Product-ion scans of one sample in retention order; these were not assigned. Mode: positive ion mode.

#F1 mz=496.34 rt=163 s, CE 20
60.0044,31%
74.8984,36%
80.1130,28%
98.9235,30%
130.1541,27%
215.8505,28%
283.7369,100%
320.8558,30%
429.7816,33%
487.2763,28%

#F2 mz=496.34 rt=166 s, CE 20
80.0148,54%
90.9419,64%
131.8559,55%
231.8651,52%
283.7386,100%
287.0810,51%
320.7104,51%
327.9868,58%
429.8021,67%
440.8690,51%

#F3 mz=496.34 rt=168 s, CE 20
59.0197,67%
82.0922,72%
110.9476,75%
169.9839,67%
179.1904,70%
256.9221,68%
283.7371,100%
329.9759,63%
337.6715,64%
429.7986,83%

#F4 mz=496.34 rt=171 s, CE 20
70.9350,33%
189.9074,37%
198.1793,30%
262.9121,36%
276.1471,30%
283.7378,100%
288.7553,31%
334.2443,31%
358.9018,34%
477.3139,34%

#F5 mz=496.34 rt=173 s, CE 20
58.0848,59%
142.0122,70%
181.1206,65%
279.1494,66%
283.7381,100%
317.1990,61%
336.0717,61%
339.6521,62%
347.7752,60%
372.0327,61%

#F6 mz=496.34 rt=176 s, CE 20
88.9844,39%
192.9756,39%
212.2646,36%
233.1685,41%
276.7592,38%
283.7376,100%
303.9541,36%
336.0804,38%
407.1377,45%
429.8090,52%

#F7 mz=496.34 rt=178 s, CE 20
98.9598,53%
179.0418,54%
181.9970,52%
216.2590,60%
273.1930,52%
283.7372,100%
295.8362,59%
360.7979,58%
429.8145,73%
458.2436,55%

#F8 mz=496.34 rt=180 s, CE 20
61.0527,38%
74.8798,42%
133.1637,40%
273.2479,40%
283.7379,100%
286.3445,38%
335.4039,39%
337.9384,43%
384.0002,42%
484.0028,42%

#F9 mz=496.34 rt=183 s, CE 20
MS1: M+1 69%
51.9729,25%
60.0283,25%
65.9659,27%
156.9978,26%
244.2405,29%
283.7375,100%
301.1643,25%
303.0934,28%
337.7074,24%
451.9807,24%

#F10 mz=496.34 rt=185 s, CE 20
61.9871,40%
95.9434,41%
186.0930,41%
188.8910,43%
202.9350,45%
204.1472,43%
283.7371,100%
339.1864,44%
400.8104,41%
429.8113,50%

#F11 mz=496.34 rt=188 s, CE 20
50.9330,60%
53.9238,58%
153.0790,60%
198.1386,59%
258.9695,63%
267.9641,58%
283.7382,100%
347.8954,62%
394.8003,61%
462.9342,58%

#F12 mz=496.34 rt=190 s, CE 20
76.0287,77%
91.9930,77%
135.9970,92%
146.8709,84%
161.0288,86%
190.8613,98%
254.1712,82%
272.1708,84%
283.7371,100%
372.7949,77%

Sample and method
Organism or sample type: Homo sapiens
Instrument: Thermo LTQ XL
Run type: standard
Material: lung tissue
Method: reversed phase C18 UPLC, LTQ XL
Run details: chromatography: Reversed phase; ACQUITY UPLC BEH C18 (50 x 2.1mm,1.7um)
Study: Tissue Lipidomic Profiling for Detection of Non-Small Cell Lung Cancer
